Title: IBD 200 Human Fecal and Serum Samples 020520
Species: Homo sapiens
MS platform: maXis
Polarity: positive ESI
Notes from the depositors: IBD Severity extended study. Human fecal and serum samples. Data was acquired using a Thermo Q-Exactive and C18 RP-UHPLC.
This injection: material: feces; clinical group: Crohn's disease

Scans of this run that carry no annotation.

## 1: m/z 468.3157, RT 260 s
strong (>30%): 110.0710 156.0771 422.3003
medium (5-30%): 109.1017 111.0736 112.0880 124.0759 140.0677 143.1058 157.0782 180.0997 193.0872 277.2119 302.2084 367.0492 386.2218 423.2921 466.2357

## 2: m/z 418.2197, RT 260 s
strong (>30%): 294.1363 295.1402
medium (5-30%): 120.0816 164.0722 234.1147 235.1209 249.1348 279.1078 296.1497

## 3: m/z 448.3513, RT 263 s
strong (>30%): 430.3306 431.3353
medium (5-30%): 128.0702 161.1320 273.2203 428.3178
weak (<5%): 100.0752 255.2095 412.3193 429.3209 432.3381

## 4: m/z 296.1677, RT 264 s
strong (>30%): 110.0602 124.0756 125.0826 164.0704 285.1583
medium (5-30%): 96.0801 111.0624 126.0882 136.0735 151.1146 165.0739 179.1024 211.1228 225.1448 270.1391 272.1508 283.1437 284.1495

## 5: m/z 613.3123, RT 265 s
strong (>30%): 365.1477
medium (5-30%): 313.1495 321.1566 325.1513 366.1492 367.1559 490.2318 491.2357 569.3083
weak (<5%): 279.1526 322.1619 324.1200 326.1529 343.1706 446.2467 489.2247 492.2396 591.3240

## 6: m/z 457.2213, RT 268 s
strong (>30%): 123.0437 166.0850 180.0992 187.0974 188.1407 205.1104 218.1177 224.0686 330.1312 411.2061
medium (5-30%): 134.0967 158.0939 181.0789 190.0836 225.0782 312.1139 313.1250 383.1679

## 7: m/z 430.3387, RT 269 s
strong (>30%): 110.0595 128.0699 131.0852 156.1009 180.1048 251.0763 255.2100
medium (5-30%): 91.0609 123.0748 254.0809 256.1268

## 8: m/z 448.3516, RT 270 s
strong (>30%): 128.0702 430.3314 431.3351
medium (5-30%): 161.1324 255.2112
weak (<5%): 100.0757 129.0732 140.1063 156.1019 273.2211 432.3395

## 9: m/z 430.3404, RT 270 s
strong (>30%): 128.0701
medium (5-30%): 81.0337 105.0679 107.0863 110.0589 121.1001 129.0744 145.0987 156.1004 158.1175 161.1314 163.1107 166.0858 178.1188 215.1802 255.2118 273.2229 411.1215

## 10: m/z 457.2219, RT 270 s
strong (>30%): 123.0432 187.0993 188.1467 205.1094 218.1119 224.0688
medium (5-30%): 129.1002 145.0656 160.1096 180.1023 204.1104 206.0645 229.1585 235.1383 281.1302 293.1324 309.1512 330.1902

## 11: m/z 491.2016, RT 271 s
strong (>30%): 265.1047 414.3343
medium (5-30%): 165.0881 166.0916 183.0968 220.9730 251.1238 266.1053 345.0570 393.2239 396.3251 397.3313 415.3438
weak (<5%): 69.0707 83.0857 107.0496 202.9582 346.0573

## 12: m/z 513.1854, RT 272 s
strong (>30%): 180.1009 198.9637 242.9561 327.0858 371.0727 385.0545 396.3234
medium (5-30%): 162.1257 200.9677 213.1233 224.0719 286.1068 302.0867 353.0671 365.0435 386.0582 387.0510 418.3094

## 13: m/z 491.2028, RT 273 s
strong (>30%): 265.1044
medium (5-30%): 165.0876 183.0986 202.9596 237.1114 266.1068 281.0962 345.0630 393.2260 414.3358 415.3420
weak (<5%): 140.0686 192.9473 203.0914 210.9587 251.1247 339.0760 472.3380

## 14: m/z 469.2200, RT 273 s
strong (>30%): 69.0706 97.1013 125.0953 143.1064 345.1443
medium (5-30%): 83.0853 91.0542 111.1171 126.0996 180.0999 254.1188 299.1425 305.0692
weak (<5%): 81.0724 107.0860 156.0741 288.1467 295.1474

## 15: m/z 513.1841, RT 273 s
strong (>30%): 198.9645 242.9549 327.0855 371.0771 385.0547
medium (5-30%): 180.0981 181.0550 224.9444 253.1016 273.0836 305.0920 329.0991 347.0403 353.0611 373.0771 386.0526 387.0522 396.3272

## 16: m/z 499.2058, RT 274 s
strong (>30%): 198.9648 242.9560 327.0839 371.0740
medium (5-30%): 111.1153 180.9543 224.9422 243.9576 260.9707 309.0717 328.0852 353.0587 372.0771 376.1575
weak (<5%): 123.0472 200.9615 253.1382 497.3174

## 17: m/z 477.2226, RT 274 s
strong (>30%): 202.9613 220.9724 251.1263
medium (5-30%): 169.1188 204.9595 221.9798 222.9674 252.1286 331.0808
weak (<5%): 111.1188 123.0034 180.1021 233.1156 234.1246 268.1241 332.0846 441.1947 459.2035

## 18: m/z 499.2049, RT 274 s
strong (>30%): 198.9646 242.9535 327.0836 371.0740
medium (5-30%): 191.1012 200.9578 224.9424 328.0865 372.0787 373.0797 375.1452
weak (<5%): 69.0710 166.0863 243.9608 244.9509 289.1066 297.0981 329.0805

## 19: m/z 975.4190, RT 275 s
strong (>30%): 499.1924 975.4061
medium (5-30%): 477.2095 500.1998 501.1945 971.3888
weak (<5%): 303.1788 331.0805 419.2212 459.2029 460.1991 505.1812 513.1797 557.1705 574.1928 969.3677 973.3715

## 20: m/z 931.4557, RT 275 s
strong (>30%): 459.2003 477.2126
medium (5-30%): 331.0844 349.0893 441.1914 442.1966 460.2076 461.2101 478.2137 479.2121 499.1930 500.2029
weak (<5%): 202.9683 220.9733 475.1979

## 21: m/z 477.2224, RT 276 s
strong (>30%): 202.9617 220.9723 251.1245
medium (5-30%): 69.0700 109.0990 127.1106 151.1092 169.1183 203.9643 221.9751 233.1124 249.1087 252.1293 331.0792
weak (<5%): 111.1178 222.9750 265.1039 313.0725

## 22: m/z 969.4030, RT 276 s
strong (>30%): 497.1801 499.1963 513.1717 967.3651
medium (5-30%): 303.1678 475.2014 498.1815 500.2000 511.1554 512.1674 514.1793 515.1608 673.2751 965.3564

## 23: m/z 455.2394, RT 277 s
strong (>30%): 69.0695 109.1004 111.1163 127.1131
medium (5-30%): 81.0693 83.0878 110.1031 156.0785 180.9801 452.3059
weak (<5%): 71.0499 110.0701 129.1279 131.0842 237.1059

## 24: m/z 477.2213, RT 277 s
strong (>30%): 202.9620 220.9719 249.1099
medium (5-30%): 109.1002 127.1109 204.9631 221.1161 250.1147 251.1242 265.1036 329.0687 331.0869
weak (<5%): 69.0681 123.0045 167.1018 222.1179 252.1251 349.0959

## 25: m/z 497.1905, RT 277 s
strong (>30%): 198.9645 242.9552 284.1260 327.0854 371.0732
medium (5-30%): 127.1114 180.1003 189.0866 202.0840 224.9423 285.1291 286.1346 287.0757 328.0894 329.0865 353.0629 369.0569 372.0739

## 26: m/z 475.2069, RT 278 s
strong (>30%): 220.9729 249.1093
medium (5-30%): 69.0696 109.1010 127.1095 167.1037 202.9625 250.1136 251.1232 265.0991 329.0701 331.0754 347.0679 347.1041
weak (<5%): 141.0146 221.1051 267.1068 348.1185

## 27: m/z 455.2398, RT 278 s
strong (>30%): 69.0705 109.1002 127.1111
medium (5-30%): 110.0704 110.1032 111.1173 128.1136 453.3054
weak (<5%): 59.0533 71.0484 122.1048 139.0755 179.0877 211.0675 251.1274 327.1219

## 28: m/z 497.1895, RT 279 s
strong (>30%): 198.9638 242.9541 325.0702 327.0867 371.0744
medium (5-30%): 109.0988 191.0989 193.0833 200.9626 237.1051 284.1278 293.1458 326.0719 328.0870 353.0656 369.0624 372.0723 372.0997

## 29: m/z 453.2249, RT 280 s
strong (>30%): 109.1012 127.1114
medium (5-30%): 67.0541 69.0701 111.1152 128.1158
weak (<5%): 83.0841 110.0746 110.1059 180.1098 249.1088 408.3262

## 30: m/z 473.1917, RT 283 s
strong (>30%): 249.1093
medium (5-30%): 109.1003 123.0433 127.1100 167.1038 202.9636 220.9726 221.1057 250.1118 251.1217 329.0652 347.0787 347.1142
weak (<5%): 128.1112 136.0766 157.0719 331.0730 365.1882

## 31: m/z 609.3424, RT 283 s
strong (>30%): 180.1015 303.1686
medium (5-30%): 124.0742 181.1047 484.2397 485.2548
weak (<5%): 166.0852 182.0824 288.1507 304.1729 317.1481 358.1772 361.1741 468.2127 483.2320 489.1396 495.1683 609.3370

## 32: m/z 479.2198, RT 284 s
strong (>30%): 238.1221 268.1326
medium (5-30%): 91.0541 167.0849 182.0960 210.0908 211.1110 224.0829 239.1259 269.1365 449.1988
weak (<5%): 117.0693 181.1008 212.1133 225.0856 226.0804 250.1203 432.1721

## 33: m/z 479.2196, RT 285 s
strong (>30%): 238.1222 268.1328
medium (5-30%): 167.0856 182.0960 210.0914 211.1105 224.0835 239.1252 269.1355 380.3305 381.3342 398.3405
weak (<5%): 91.0540 103.0536 117.0699 181.1010 212.1116 449.1993

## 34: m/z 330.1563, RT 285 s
strong (>30%): 70.0646 109.0451 123.0613 135.0590 163.0912 192.1177
medium (5-30%): 104.0569 107.0857 124.0625 136.0661 147.0593 148.0662 149.0755 151.0379 161.0761 164.0927 178.1024 193.1224

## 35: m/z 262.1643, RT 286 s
strong (>30%): 215.0849 216.0916
medium (5-30%): 91.0550 103.0539 115.0539 133.0641 140.9923 152.0604 153.0707 178.0735 190.0772 191.0836 202.0783 203.0798 204.0938 205.0925 229.1011 231.1199

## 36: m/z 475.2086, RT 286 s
strong (>30%): 238.1218 268.1323 380.3311 398.3423
medium (5-30%): 117.0691 182.0963 211.1112 224.0829 239.1268 249.1111 250.1225 381.3347 399.3474 449.2054
weak (<5%): 103.0527 167.0880 269.1384 432.1710

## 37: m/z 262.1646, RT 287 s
strong (>30%): 215.0858 216.0918
medium (5-30%): 191.0863 202.0801 203.0874 205.1010 217.0983 228.0919 229.0968
weak (<5%): 70.0651 105.0457 105.0704 115.0540 123.0810 231.1107

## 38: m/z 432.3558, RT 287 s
strong (>30%): 414.3351 415.3415
medium (5-30%): 107.0843 112.0750 166.0865 169.0895 174.9368 175.1509 239.1747 255.2081 257.1210 273.2199 309.1241 430.3427
weak (<5%): 147.1170 149.0595 161.1342 180.0989

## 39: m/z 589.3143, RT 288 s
strong (>30%): 348.2072 464.2169 465.2249 466.2312
medium (5-30%): 299.1388 301.1562 333.1842 343.1655 344.1747 346.1931 392.1966 405.2035 406.2119 407.2143 421.2388 447.2190 462.2024 467.2401

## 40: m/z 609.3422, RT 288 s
strong (>30%): 180.1003 303.1711
medium (5-30%): 124.0775 164.0667 181.1057 182.0795 304.1707 317.1438 361.1783 484.2469 485.2467
weak (<5%): 120.0795 167.9783 305.1779 373.1912 409.1948 452.2639 609.3358

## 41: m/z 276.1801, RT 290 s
strong (>30%): 215.0853 216.0915
medium (5-30%): 115.0535 153.0690 178.0782 190.0797 191.0859 202.0783 203.0859 204.0921 205.0996 217.0970 228.0932 229.0994 231.1167
weak (<5%): 84.0800 192.0885 230.1050

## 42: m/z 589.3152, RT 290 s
strong (>30%): 464.2176 465.2245 466.2319
medium (5-30%): 299.1410 346.1904 348.2062 392.1974 405.2071 406.2104 407.2174 421.2389 447.2184 467.2369
weak (<5%): 333.1826 343.1695 347.1944 349.2121 422.2409

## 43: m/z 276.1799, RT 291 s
strong (>30%): 215.0851 216.0919
medium (5-30%): 84.0795 115.0539 153.0695 190.0755 191.0846 202.0762 203.0849 204.0921 205.1008 217.0965 229.1019 230.1072 231.1160
weak (<5%): 165.0684 178.0770 228.0922

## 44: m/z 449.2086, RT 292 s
strong (>30%): 238.1218
medium (5-30%): 117.0687 182.0947 210.0901 239.1260
weak (<5%): 91.0530 115.0556 160.0741 193.0851 195.1148 208.1129 211.0947 226.0806 240.1308

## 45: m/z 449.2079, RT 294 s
strong (>30%): 238.1221
medium (5-30%): 117.0686 182.0967 210.0912 239.1257
weak (<5%): 132.0419 180.1064 183.1003 195.1160 211.0948

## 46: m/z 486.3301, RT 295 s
strong (>30%): 450.2989 468.3139
medium (5-30%): 94.0720 109.0988 125.0947 158.0898 200.1057 209.0809 283.1302 311.1639 359.1527 432.2969 447.2179 447.2471 451.3056 453.2614 469.3125 470.3173

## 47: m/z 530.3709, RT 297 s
strong (>30%): 110.0708 156.0759 494.3375 512.3462
medium (5-30%): 142.9363 181.0893 211.1464 213.1607 226.0845 301.1632 339.2710 369.1715 393.2072 448.3350 466.3436 495.3415 513.3540 514.3818

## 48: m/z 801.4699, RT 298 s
strong (>30%): 303.1701 511.2893
medium (5-30%): 165.1404 180.1014 209.1299 291.1670 304.1766 374.2045 387.2205 499.2921 500.3017 512.2957 513.2937 676.3732
weak (<5%): 142.9373 149.1172 210.1295 388.2124

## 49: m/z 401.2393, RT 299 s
strong (>30%): 166.0858 180.1011 303.1675 387.2167
medium (5-30%): 120.0790 121.0892 124.0767 137.0568 148.1122 181.1059 209.1256 254.1503 276.1465 314.1974 327.1949 374.2120 386.2102 388.2184

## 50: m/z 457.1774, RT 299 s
strong (>30%): 211.1108 238.1223 268.1324
medium (5-30%): 91.0536 103.0535 117.0696 167.0847 181.1002 182.0962 183.0993 210.0924 222.1038 239.1259 250.1222 269.1358
weak (<5%): 193.1009 212.1168 220.1102

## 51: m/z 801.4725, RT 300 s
strong (>30%): 303.1708 511.2901 512.2952
medium (5-30%): 180.1021 209.1264 291.1693 304.1732 305.1801 374.2071 375.2119 387.2145 499.2951 513.3006 676.3722 677.3691
weak (<5%): 292.1675 678.3892

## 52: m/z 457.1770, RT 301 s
strong (>30%): 211.1113 238.1220 268.1338
medium (5-30%): 91.0547 117.0696 167.0841 182.0977 206.0718 210.0900 220.1142 222.1016 224.0799 239.1259 269.1350
weak (<5%): 103.0525 132.0817 212.1149 240.1286

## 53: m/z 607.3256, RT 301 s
strong (>30%): 148.0754 166.0860
medium (5-30%): 149.0794 167.0938 168.0997 180.1016 273.1595 291.1712 292.1725 305.1469 357.1471 482.2295
weak (<5%): 192.0693 274.1610 287.1326 301.1572 303.1632 437.2376

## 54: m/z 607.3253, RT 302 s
strong (>30%): 148.0752 166.0858 291.1711
medium (5-30%): 167.0903 180.1020 273.1595 292.1813 482.2303
weak (<5%): 126.0876 149.0771 150.0861 168.0968 274.1645 299.1391 301.1536 305.1484 357.1481 464.2096

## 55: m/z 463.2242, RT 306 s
strong (>30%): 252.1376
medium (5-30%): 196.1113 253.1418
weak (<5%): 91.0532 117.0688 195.1179 197.1147 224.1074

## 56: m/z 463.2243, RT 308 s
strong (>30%): 252.1379
medium (5-30%): 196.1120 253.1416
weak (<5%): 91.0544 117.0697 197.1157 224.1073

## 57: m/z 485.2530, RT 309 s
strong (>30%): 192.0797 218.1187 219.0890 219.1263 224.0699 237.1335 246.1516 411.2077 439.2026 457.2141
medium (5-30%): 126.0543 160.1118 175.0742 187.1029 204.1003 206.0608 249.1339 250.1081

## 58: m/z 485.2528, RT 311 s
strong (>30%): 57.0555 74.0619 123.0407 189.1496 192.0785 204.1023 218.1139 219.0904 219.1269 224.0730 233.1456 236.0878 246.1487 301.2821 411.2053 457.2223
medium (5-30%): 250.1034 439.2115

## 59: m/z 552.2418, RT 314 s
strong (>30%): 395.2274 396.2316 413.2355 414.2375 431.2458 493.1938 511.2023 529.2169
medium (5-30%): 147.1187 397.2364 397.2652 449.2560 494.1933 512.1996 514.2215 530.2212 531.2155 532.2075

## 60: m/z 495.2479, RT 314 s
strong (>30%): 397.2710 398.2691
medium (5-30%): 217.1575 357.2745 379.2586
weak (<5%): 175.1499 197.0801 215.1818 230.1966 277.1371 309.1399 399.2871 417.2520

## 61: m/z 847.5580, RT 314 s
strong (>30%): 357.2780
medium (5-30%): 339.2662 358.2814
weak (<5%): 175.1463 189.1631 195.1361 215.1779 243.2081 275.2029 321.2591 359.2863 375.3004

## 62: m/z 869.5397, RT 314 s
strong (>30%): 397.2706 398.2750
medium (5-30%): 139.0777 357.2813 379.2681 399.2818 493.1897 495.2445 496.2376 517.2296

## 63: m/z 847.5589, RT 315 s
strong (>30%): 357.2779
medium (5-30%): 123.0797 321.2509 339.2722 358.2813 479.0267 533.1805
weak (<5%): 375.2887 711.1498 845.3825

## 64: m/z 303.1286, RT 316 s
strong (>30%): 159.0431 207.0650
medium (5-30%): 91.0533 103.0529 160.0470 177.0547 208.0689
weak (<5%): 77.0389 79.0528 131.0496 145.0672 163.0399 179.0731 195.0647 196.0644 239.1092

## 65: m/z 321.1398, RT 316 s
strong (>30%): 159.0436 207.0643
medium (5-30%): 91.0532 103.0540 160.0462 177.0536 208.0677
weak (<5%): 131.0478 178.0568 179.0689 195.0640

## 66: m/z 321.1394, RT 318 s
strong (>30%): 159.0431 177.0538 207.0649
medium (5-30%): 91.0542 103.0535 160.0474 208.0677
weak (<5%): 81.0694 104.0594 105.0709 131.0491 135.0813 149.0590 175.0752 178.0581 179.0728 195.0635 215.1071

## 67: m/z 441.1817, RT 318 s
strong (>30%): 252.1377
medium (5-30%): 91.0545 117.0690 196.1122 224.1054 253.1404
weak (<5%): 197.1124

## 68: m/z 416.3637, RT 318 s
strong (>30%): 161.1325 255.2088 273.2171 398.3383
medium (5-30%): 105.0679 107.0841 119.0865 121.1026 124.1113 126.1238 133.0995 147.1140 150.1370 187.1467 199.1503 256.2144 274.2254 399.3440

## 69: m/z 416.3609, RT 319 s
strong (>30%): 159.1142 161.1327 255.2085 273.2249 274.2274 398.3395
medium (5-30%): 114.0935 119.0856 124.1102 162.1324 215.1826

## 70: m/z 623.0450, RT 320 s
strong (>30%): 477.9890 540.0068 558.0165
medium (5-30%): 289.9434 331.9524 351.9598 353.9549 393.9695 413.9755 415.9721 455.9879 457.9835 475.9925 541.0060

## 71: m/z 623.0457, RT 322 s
strong (>30%): 477.9880 540.0050 558.0159
medium (5-30%): 331.9517 393.9710 413.9765 415.9720 455.9868 457.9766 475.9948 478.9872 541.0076
weak (<5%): 289.9496

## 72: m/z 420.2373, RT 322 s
strong (>30%): 295.1442
medium (5-30%): 130.0638 166.0852 180.0995 277.1328 296.1454
weak (<5%): 222.1173 235.1169 249.1339 280.1204 281.1380 297.1509 312.1557

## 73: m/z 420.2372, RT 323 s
strong (>30%): 295.1436
medium (5-30%): 130.0647 166.0863 180.1003 235.1203 296.1454
weak (<5%): 124.0741 136.0720 157.1002 164.0727 167.0893 179.0896 236.1297 239.1717 280.1236 297.1496

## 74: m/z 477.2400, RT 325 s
strong (>30%): 266.1541
medium (5-30%): 210.1287 267.1589
weak (<5%): 238.1222
